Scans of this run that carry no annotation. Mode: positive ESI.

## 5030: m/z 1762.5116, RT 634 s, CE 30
84.5602 60;
96.8000 57;
123.9314 58;
137.2216 66;
155.5296 70;
196.5325 64;
197.2019 67;
237.1591 59;
253.9365 65;
304.2097 384;
623.5061 98;
713.6249 79;
879.7418 999;
880.7445 846;
905.7592 871;
906.7586 998;
1107.2855 66

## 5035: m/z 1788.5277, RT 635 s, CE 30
95.0856 57;
304.2101 179;
623.4937 65;
710.5716 44;
879.7390 356;
880.7496 388;
905.7576 999;
906.7612 963;
931.7709 608;
932.7721 564

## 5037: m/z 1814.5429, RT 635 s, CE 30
95.0859 41;
304.2017 189;
627.5399 44;
649.5155 120;
650.5222 41;
879.7319 144;
880.7424 59;
905.7556 751;
906.7599 705;
931.7737 955;
932.7756 999;
957.7894 328;
958.7934 356

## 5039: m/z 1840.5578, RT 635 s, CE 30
72.1598 49;
74.4044 41;
81.0697 86;
83.0855 63;
93.0697 56;
95.0852 94;
103.6373 49;
175.2966 44;
239.7848 49;
304.1994 182;
448.7003 49;
599.4983 54;
649.5211 61;
675.5231 153;
905.7624 375;
906.7531 372;
931.7737 999;
932.7742 992;
957.7882 809;
958.7879 876;
1689.6432 53

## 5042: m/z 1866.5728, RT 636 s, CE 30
95.0860 69;
111.4899 59;
128.0354 65;
132.0147 63;
145.0483 53;
162.0677 62;
221.8488 69;
276.1638 66;
304.1864 119;
304.2286 192;
366.4268 79;
627.5284 73;
649.5170 93;
713.8059 82;
905.7596 77;
931.7711 762;
932.7742 722;
957.7897 999;
958.7878 900;
983.7969 333;
984.7943 149;
1440.9827 85

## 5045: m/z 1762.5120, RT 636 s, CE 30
95.0855 97;
122.5012 96;
304.1922 206;
409.6675 108;
623.4988 116;
710.6445 113;
807.9309 118;
868.6962 151;
879.7409 894;
880.7450 789;
905.7621 999;
906.7653 975;
1040.6371 103;
1419.4972 112;
1490.9281 118;
1694.4735 136

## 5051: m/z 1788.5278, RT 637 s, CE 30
88.2459 46;
92.7550 47;
95.0856 56;
141.2418 42;
190.9304 44;
304.2111 303;
840.1409 45;
879.7360 101;
880.2117 52;
880.7384 208;
905.7568 945;
906.7583 999;
931.7646 214;
932.7684 294

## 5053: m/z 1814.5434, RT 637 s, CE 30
229.8912 40;
280.1220 42;
304.2257 162;
647.5023 50;
905.7589 714;
906.7589 791;
931.7714 999;
932.7751 929;
957.7794 82;
958.7892 58

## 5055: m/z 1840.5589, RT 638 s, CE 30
304.2229 90;
649.5132 41;
650.5224 40;
905.7581 328;
906.7648 323;
931.7728 999;
932.5869 53;
932.7760 875;
957.7941 500;
958.7915 425

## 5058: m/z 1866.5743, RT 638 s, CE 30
79.0542 58;
81.0700 132;
86.1660 62;
87.9836 67;
110.1324 56;
165.6620 69;
223.9813 68;
259.6772 78;
304.1964 360;
457.7508 68;
564.8000 75;
713.7535 82;
905.7578 117;
906.7740 99;
931.7736 648;
932.7747 747;
957.7858 999;
958.7897 824;
983.7958 142;
984.7968 331

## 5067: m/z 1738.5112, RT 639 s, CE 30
81.0699 49;
95.0856 45;
304.1978 158;
627.5263 41;
647.5073 40;
713.5918 44;
829.7166 121;
830.7222 71;
855.7406 54;
856.7331 42;
905.7500 368;
906.7584 491;
931.7716 766;
932.7770 999

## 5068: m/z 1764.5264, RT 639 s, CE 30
95.0858 42;
138.6371 41;
304.2059 259;
357.7058 43;
713.6240 53;
855.7364 222;
856.7434 186;
882.7626 52;
905.7609 270;
906.7523 224;
931.7733 999;
932.7741 996;
957.7844 265;
958.7909 251;
1380.4226 40

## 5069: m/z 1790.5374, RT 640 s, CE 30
85.6975 94;
256.4262 85;
302.2683 94;
304.2026 419;
392.0228 87;
426.4580 91;
616.6752 103;
710.5674 125;
710.7027 112;
855.7447 163;
881.7495 351;
905.7596 128;
906.7452 417;
907.7617 181;
931.7738 997;
957.7881 999;
983.7972 162;
1548.1503 102

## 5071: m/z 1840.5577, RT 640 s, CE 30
304.1872 50;
304.2274 76;
905.7535 81;
906.7523 133;
931.7714 999;
932.7746 906;
957.7856 186;
958.7941 187

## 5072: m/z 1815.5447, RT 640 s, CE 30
103.2504 53;
170.7492 41;
304.2234 247;
324.5947 41;
572.1500 51;
621.4764 42;
649.5165 77;
713.5323 62;
815.3702 56;
905.7563 900;
906.7554 769;
931.7714 999;
932.7780 989

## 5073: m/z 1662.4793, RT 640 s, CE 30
81.0698 44;
95.0856 44;
304.2046 178;
551.5040 50;
573.4860 106;
713.5346 45;
829.7258 430;
830.7295 470;
855.5713 45;
855.7426 999;
856.7437 880

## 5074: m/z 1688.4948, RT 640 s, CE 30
81.0700 40;
95.0856 106;
304.2176 108;
551.5048 89;
573.4892 90;
577.5182 51;
578.5223 41;
599.4994 117;
600.5015 91;
829.7164 149;
830.7258 111;
855.7424 930;
856.7437 999;
881.7587 439;
882.7598 398

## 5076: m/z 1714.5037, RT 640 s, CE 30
95.0857 82;
304.2134 103;
577.5145 64;
599.5010 95;
855.7414 653;
881.7568 999;
905.7558 73;
906.7624 238;
907.7676 220

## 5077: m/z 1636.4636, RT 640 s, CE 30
304.2030 208;
451.7410 43;
551.5062 77;
552.5061 45;
573.4852 79;
713.5046 60;
828.1662 42;
828.8439 41;
829.7251 949;
830.7272 999;
1348.0602 43

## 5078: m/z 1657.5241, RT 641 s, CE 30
71.0859 63;
81.0700 73;
83.0852 81;
85.1010 65;
92.8679 50;
95.0854 219;
109.1017 71;
113.9313 50;
127.2119 51;
135.4673 53;
152.5507 53;
201.2188 56;
239.2358 59;
304.2242 273;
319.8153 57;
346.2546 49;
473.1211 56;
551.5039 999;
552.5082 512;
577.5177 639;
578.5206 323;
713.5575 68;
745.8264 68;
1084.7843 60;
1336.0999 70

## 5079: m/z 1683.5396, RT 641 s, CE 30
71.0857 233;
79.0543 45;
81.0699 253;
83.0854 262;
85.1012 183;
95.0856 270;
97.1011 109;
109.1009 190;
239.2371 47;
304.1807 53;
304.2228 138;
551.5021 712;
552.5087 424;
577.4197 44;
577.5192 999;
578.5226 594;
603.5333 63;
604.5350 48

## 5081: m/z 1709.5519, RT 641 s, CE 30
71.0857 129;
81.0698 130;
83.0856 174;
85.1011 78;
95.0856 226;
97.1012 96;
109.1015 103;
121.1013 73;
135.1173 60;
239.2367 57;
265.2529 66;
304.2282 52;
551.5028 235;
552.5043 125;
577.5184 999;
578.5219 540;
603.5338 254;
604.5357 153

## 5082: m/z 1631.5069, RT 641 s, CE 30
75.5783 131;
78.3841 185;
145.4074 150;
255.4371 137;
297.4708 121;
304.2180 633;
551.5062 999;
552.5064 717;
710.6314 176;
1565.5205 167

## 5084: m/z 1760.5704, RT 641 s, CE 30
71.0856 229;
81.0700 630;
83.2091 145;
85.1013 290;
91.0540 170;
93.0700 174;
95.0097 156;
95.0854 328;
109.1019 204;
121.1014 180;
133.1008 190;
183.8062 151;
203.1785 181;
304.2021 999;
331.3091 164;
333.1753 157;
551.5061 581;
552.5060 190;
577.5181 875;
578.5226 642;
605.5485 854;
606.5500 259;
613.9579 189;
627.5310 326;
704.8978 153;
713.6641 229;
836.1464 178;
1046.3009 185;
1325.9729 173;
1533.1395 195

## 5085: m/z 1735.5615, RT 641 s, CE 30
71.0855 90;
81.0699 171;
83.0853 119;
85.1010 74;
95.0855 182;
97.1009 72;
109.1008 109;
121.1011 65;
265.2518 94;
304.1957 77;
551.5040 147;
577.5197 999;
603.5345 692

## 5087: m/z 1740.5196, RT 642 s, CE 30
577.5175 61;
599.5050 81;
625.5139 49;
855.7432 159;
881.7563 999;
906.7601 76;
907.7717 335;
932.7756 59;
933.7883 45

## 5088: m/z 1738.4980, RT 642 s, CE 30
81.0704 53;
83.0853 53;
95.0855 176;
304.2218 144;
577.5142 261;
578.5234 340;
579.5267 222;
603.5341 131;
604.5344 255;
605.5408 135;
621.4857 43;
710.7220 44;
829.7264 47;
855.7459 278;
905.7576 999;
931.7729 934

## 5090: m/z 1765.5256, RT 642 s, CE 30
304.1969 108;
855.7393 210;
856.7387 211;
881.7573 45;
882.7558 109;
905.7560 206;
906.7579 208;
931.7733 820;
932.7737 999

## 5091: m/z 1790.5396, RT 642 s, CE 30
87.5881 47;
87.9623 46;
95.0859 60;
96.1573 48;
122.2017 44;
138.9764 45;
304.1930 142;
647.5003 61;
657.3367 60;
832.2179 48;
881.7574 339;
882.7551 360;
931.7743 999;
932.7784 879;
957.7778 234;
958.7885 359;
1024.4253 54;
1113.1465 56;
1205.1182 55

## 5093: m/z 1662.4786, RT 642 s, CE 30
71.0855 74;
83.0855 58;
85.1013 55;
95.0854 98;
109.1009 73;
304.2269 60;
551.5010 120;
552.5039 71;
573.4849 141;
574.4880 55;
577.5159 85;
599.4966 100;
829.7242 513;
830.7286 539;
855.7402 999;
856.7438 991

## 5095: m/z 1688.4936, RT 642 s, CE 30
71.0856 45;
81.0700 51;
83.0857 44;
95.0856 85;
551.5018 58;
573.4855 63;
577.5162 82;
578.5238 47;
599.5009 97;
600.5029 57;
829.7245 131;
830.7298 98;
855.7412 999;
856.7443 970;
881.7569 328;
882.7603 347

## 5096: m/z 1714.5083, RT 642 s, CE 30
71.0856 47;
81.0700 72;
83.0856 56;
95.0848 98;
97.1012 42;
109.1014 55;
577.5189 110;
578.5237 59;
599.5015 147;
600.5034 74;
625.5179 50;
855.7415 694;
856.7441 633;
881.7563 961;
882.7598 999;
907.7719 62;
908.7733 81

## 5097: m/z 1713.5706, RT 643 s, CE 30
71.0854 96;
81.0700 177;
83.0855 163;
85.1011 99;
87.4276 76;
95.0857 329;
304.2238 455;
551.5023 113;
552.5070 187;
553.5107 79;
577.5155 547;
578.5232 999;
579.5264 724;
580.5278 163;
604.5331 150;
605.5378 108;
606.5494 94;
713.7243 176;
1155.7715 89

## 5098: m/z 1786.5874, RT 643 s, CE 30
81.0703 257;
96.3319 202;
97.7592 271;
104.1073 232;
200.1221 225;
203.0507 213;
210.6167 240;
268.6643 221;
299.2214 254;
304.2018 999;
577.5159 487;
605.5502 419;
788.2571 244;
1027.2822 248;
1403.4514 235

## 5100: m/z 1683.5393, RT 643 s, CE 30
71.0855 133;
81.0699 163;
83.0856 125;
85.1012 102;
95.0856 217;
97.1013 88;
109.1012 118;
121.1010 40;
123.1171 62;
135.1169 46;
239.2375 83;
265.2524 53;
551.5035 739;
552.5064 321;
577.5190 999;
578.5226 557;
603.5354 96;
604.5406 59

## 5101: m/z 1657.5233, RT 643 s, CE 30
71.0857 190;
81.0699 147;
83.0858 78;
85.1012 79;
95.0854 183;
123.1172 46;
239.2377 56;
250.8376 42;
304.1833 74;
304.2269 176;
398.8083 40;
551.5043 999;
552.5079 563;
569.3051 41;
577.5182 549;
578.5182 330;
713.5925 59

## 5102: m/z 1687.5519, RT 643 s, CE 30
72.3770 122;
81.7374 128;
84.2224 110;
95.0856 481;
98.0592 123;
109.1014 129;
111.2882 110;
304.2214 763;
551.5049 441;
552.5051 603;
553.5083 293;
577.5175 501;
578.5250 999;
579.5250 833;
580.5325 202;
713.4457 213;
1064.3069 142;
1587.1807 141

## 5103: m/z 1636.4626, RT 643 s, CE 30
82.8592 81;
91.0312 81;
169.5399 104;
202.8022 89;
251.7141 106;
262.6809 106;
304.2112 521;
424.9780 110;
581.6360 97;
710.6503 104;
829.7248 999;
830.7328 916

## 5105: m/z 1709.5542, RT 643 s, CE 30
71.0856 96;
81.0700 145;
83.0856 120;
85.1012 77;
95.0856 214;
97.1013 90;
109.1012 114;
111.1171 41;
121.1011 60;
123.1169 54;
135.1168 61;
239.2367 52;
265.2524 63;
551.5031 305;
552.5074 146;
577.5187 999;
578.5222 536;
603.5341 319;
604.5378 171

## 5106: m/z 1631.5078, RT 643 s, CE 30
100.5922 198;
121.1178 223;
150.3597 159;
161.6141 191;
269.9691 200;
304.1841 260;
304.2213 935;
321.3399 200;
362.2061 205;
529.4526 195;
551.5023 999;
552.5084 377;
710.6597 238;
745.6474 203

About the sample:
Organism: Homo sapiens
Instrument: Thermo Q Exactive HF hybrid Orbitrap
Sample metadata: material: iPSC-derived cardiomyocytes; time: 6 days; mass range: highmz; method: reversed phase C18, positive mode; genotype: HADHA knockout; treatment: fatty acid supplementation
Dataset: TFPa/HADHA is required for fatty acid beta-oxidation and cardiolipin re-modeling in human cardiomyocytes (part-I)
